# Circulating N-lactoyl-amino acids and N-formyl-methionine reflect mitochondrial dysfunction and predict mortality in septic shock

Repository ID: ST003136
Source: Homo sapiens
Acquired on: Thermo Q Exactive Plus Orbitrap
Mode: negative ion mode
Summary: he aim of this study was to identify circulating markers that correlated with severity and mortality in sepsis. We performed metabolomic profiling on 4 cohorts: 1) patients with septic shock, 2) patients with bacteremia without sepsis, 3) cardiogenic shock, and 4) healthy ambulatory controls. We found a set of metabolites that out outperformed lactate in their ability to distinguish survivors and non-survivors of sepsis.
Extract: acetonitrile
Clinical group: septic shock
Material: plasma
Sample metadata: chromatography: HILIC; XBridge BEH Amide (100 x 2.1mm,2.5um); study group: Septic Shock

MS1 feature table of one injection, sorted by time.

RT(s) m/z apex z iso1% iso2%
437 928.209 3.4e4 2 111 -
440 649.155 1.7e5 3 77 -
440 486.865 6.3e4 2 52 -
440 361.886 4.1e4 - - -
440 389.291 3.9e4 - - -
441 155.002 1.1e6 - - -
441 974.236 2.3e5 2 71 -
441 985.226 6.1e4 2 63 -
441 486.614 6.0e4 - - -
442 136.033 9.6e5 - - -
442 191.011 1.1e5 - - -
444 89.025 1.0e6 - - -
447 291.071 7.5e4 - - -
447 274.141 7.3e4 - - -
447 260.125 6.5e4 - - -
447 520.870 5.7e4 2 76 -
447 346.911 4.8e4 - - -
447 324.074 3.6e4 - - -
447 291.062 3.5e4 - - -
449 694.495 2.0e5 3 84 -
449 389.061 1.6e5 - - -
449 389.051 1.4e5 - - -
449 520.619 7.3e4 2 65 -
449 346.744 5.1e4 3 64 -
449 112.937 4.9e4 - - -
449 416.495 4.2e4 - - -
449 196.895 3.7e4 - - -
449 431.016 3.6e4 - - -
449 244.113 3.4e4 - - -
450 416.294 3.4e4 - - -
451 190.932 4.0e4 - - -
455 201.136 3.0e5 1 9 -
455 554.624 4.8e4 - - -
456 739.835 1.4e5 3 85 -
456 191.011 1.1e5 - - -
456 294.994 1.0e5 - - -
456 160.025 7.2e4 - - -
456 248.023 4.4e4 - - -
456 377.002 3.9e4 - - -
456 283.139 3.4e4 - - -
457 665.215 4.0e4 - - -
457 369.414 3.7e4 - - -
459 555.124 3.9e4 - - -
461 785.175 7.2e4 3 74 -
461 196.984 4.8e4 - - -
464 273.891 4.3e4 - - -
464 180.952 4.2e4 - - -
465 262.955 9.7e4 - - -
465 220.945 9.3e4 - - -
466 342.896 3.6e4 - - -
467 282.958 2.8e5 1 5 -
467 302.948 4.8e4 - - -
467 344.959 4.3e4 - - -
467 402.917 3.6e4 - - -
469 364.961 1.3e5 - - -
469 263.013 1.2e5 - - -
469 200.986 1.0e5 - - -
469 411.043 7.5e4 - - -
469 446.964 5.0e4 - - -
470 298.932 1.6e5 - - -
470 320.914 5.1e4 - - -
470 114.980 5.1e4 - - -
470 204.913 3.6e4 - - -
471 260.976 3.1e5 - - -
471 380.935 8.2e4 - - -
471 433.026 4.8e4 - - -
471 360.935 3.6e4 - - -
473 276.950 4.2e4 - - -
475 200.955 7.8e4 - - -
475 183.016 5.5e4 - - -
475 336.888 4.4e4 - - -
477 78.959 6.7e5 - - -
477 118.952 6.2e4 - - -
477 278.932 4.0e4 - - -
483 213.086 1.5e5 - - -
483 359.093 5.0e4 - - -
483 397.048 5.0e4 - - -
483 419.114 4.8e4 - - -
484 255.108 6.0e5 1 9 -
484 293.063 2.8e5 1 7 -
484 305.048 2.6e5 - - -
484 271.082 2.0e5 - - -
484 277.090 1.5e5 - - -
484 369.198 1.3e5 - - -
484 375.067 1.3e5 - - -
484 337.111 1.2e5 - - -
484 216.135 8.7e4 - - -
484 327.176 7.7e4 - - -
484 391.041 6.9e4 - - -
484 413.023 5.9e4 - - -
484 174.102 5.6e4 - - -
484 347.216 5.6e4 - - -
484 285.155 4.9e4 - - -
484 178.060 4.1e4 - - -
484 451.201 3.8e4 - - -
484 467.175 3.5e4 - - -
485 195.086 2.1e5 - - -
485 251.042 7.8e4 - - -
485 171.075 6.0e4 - - -
485 156.078 5.3e4 - - -
